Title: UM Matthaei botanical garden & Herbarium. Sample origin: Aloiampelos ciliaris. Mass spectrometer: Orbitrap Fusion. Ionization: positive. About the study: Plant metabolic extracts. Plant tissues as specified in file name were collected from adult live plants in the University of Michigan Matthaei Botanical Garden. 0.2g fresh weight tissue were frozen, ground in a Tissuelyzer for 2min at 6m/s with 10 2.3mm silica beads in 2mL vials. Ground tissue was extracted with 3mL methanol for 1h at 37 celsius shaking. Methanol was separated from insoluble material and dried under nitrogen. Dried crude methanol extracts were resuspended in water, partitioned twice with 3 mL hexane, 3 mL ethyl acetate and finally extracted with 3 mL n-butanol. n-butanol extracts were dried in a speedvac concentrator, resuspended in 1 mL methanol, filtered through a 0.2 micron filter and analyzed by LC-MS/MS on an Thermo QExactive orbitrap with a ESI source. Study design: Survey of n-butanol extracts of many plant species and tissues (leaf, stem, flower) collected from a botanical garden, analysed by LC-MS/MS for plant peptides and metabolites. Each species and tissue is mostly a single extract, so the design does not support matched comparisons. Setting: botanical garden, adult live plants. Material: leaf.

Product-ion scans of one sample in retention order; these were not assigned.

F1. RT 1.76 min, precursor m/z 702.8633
≤ 10 %: 90.9770, 294.9383, 430.9136
10–30 %: 158.9640, 362.9259
> 70 %: 226.9513

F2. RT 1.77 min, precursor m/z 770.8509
≤ 10 %: 90.9770, 242.9261, 294.9396, 477.8414, 537.2495, 556.0807
10–30 %: 158.9642, 362.9257, 430.9126
> 70 %: 226.9512

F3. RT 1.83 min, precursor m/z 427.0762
≤ 10 %: 107.0855, 158.9965, 177.0076, 182.9969, 223.0110, 231.0172, 237.0284, 247.0127, 273.0286, 309.0470, 321.0853, 333.0473, 351.0588, 381.0696, 399.0817
10–30 %: 170.9961, 189.0070, 201.0073, 219.0176, 243.0176, 265.0232, 291.0384, 427.0749
30–70 %: 279.0384, 321.0491
> 70 %: 261.0280

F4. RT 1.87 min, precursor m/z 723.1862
≤ 10 %: 67.9918, 161.0331, 240.0227, 671.6921
10–30 %: 279.0385, 291.0381, 351.0599
30–70 %: 261.0283, 321.0485, 381.0701, 399.0802
> 70 %: 441.0903

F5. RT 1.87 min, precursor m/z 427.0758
≤ 10 %: 98.9764, 144.9820, 158.9968, 170.9965, 177.0064, 182.9969, 207.0168, 231.0180, 237.0276, 247.0106, 273.0278, 283.0330, 297.0528, 309.0505, 321.0852, 333.0495, 351.0588, 399.0791, 414.7507
10–30 %: 189.0067, 201.0064, 219.0172, 243.0177, 265.0229, 291.0389, 427.0764
30–70 %: 279.0385, 321.0491
> 70 %: 261.0280

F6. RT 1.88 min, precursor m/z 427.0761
≤ 10 %: 75.9316, 98.9767, 122.9592, 144.9801, 158.9969, 170.9965, 182.9970, 231.0172, 237.0280, 273.0289, 309.0487, 333.0497, 351.0594, 381.0699, 419.6547
10–30 %: 189.0065, 201.0068, 219.0180, 243.0177, 265.0221, 291.0385, 427.0759
30–70 %: 279.0385, 321.0496
> 70 %: 261.0280

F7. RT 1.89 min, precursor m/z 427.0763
≤ 10 %: 71.8874, 98.9764, 116.1497, 158.9967, 170.9969, 177.0060, 182.9963, 189.0070, 201.0068, 231.0178, 237.0283, 283.0343, 309.0472, 333.0510, 336.4153, 351.0599, 399.0839
10–30 %: 219.0169, 243.0176, 265.0237, 273.0278, 291.0388, 321.0492, 427.0764
30–70 %: 279.0386
> 70 %: 261.0281

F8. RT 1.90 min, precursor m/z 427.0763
≤ 10 %: 98.9766, 158.9974, 170.9584, 170.9969, 171.9836, 182.9982, 189.0077, 213.0087, 218.9839, 219.0182, 231.0180, 237.0284, 247.0123, 261.8039, 273.0288, 321.0824, 333.0504, 336.4100, 351.0621, 398.8737, 399.0811
10–30 %: 201.0073, 243.0170, 265.0226, 291.0388, 427.0763
30–70 %: 279.0387, 321.0492
> 70 %: 261.0281

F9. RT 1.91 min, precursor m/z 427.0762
≤ 10 %: 86.8840, 100.9560, 120.9901, 151.8700, 158.9957, 177.0065, 182.9977, 231.0162, 237.0277, 247.0123, 254.8142, 273.0281, 309.0510, 333.0516, 336.4076, 351.0602, 399.0805
10–30 %: 170.9965, 189.0074, 201.0070, 219.0177, 243.0169, 265.0225, 291.0384, 427.0770
30–70 %: 279.0385, 321.0493
> 70 %: 261.0279

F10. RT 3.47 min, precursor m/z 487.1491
≤ 10 %: 54.0609, 74.9989, 88.1041, 145.9243, 158.9966, 176.0363, 177.0073, 204.7707, 279.0903, 280.1176, 297.1013, 303.0918, 309.1007, 335.9766, 336.3614, 336.3954, 441.1415, 487.1510
10–30 %: 177.0545, 291.0909
30–70 %: 381.1212
> 70 %: 321.1005, 339.1113

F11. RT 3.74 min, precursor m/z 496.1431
≤ 10 %: 112.1125, 163.0389, 166.9896, 328.1001, 336.2894, 336.3257, 389.0907, 409.0193, 479.2189
10–30 %: 425.1705
> 70 %: 496.1425

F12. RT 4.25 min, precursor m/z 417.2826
≤ 10 %: 60.9979, 98.9763, 105.8751, 158.9964, 167.0707, 177.0071, 219.0174, 233.0792, 252.1907, 284.7151, 287.1162, 311.1161, 371.1373, 387.1441
10–30 %: 251.0953, 269.1061
> 70 %: 417.2819
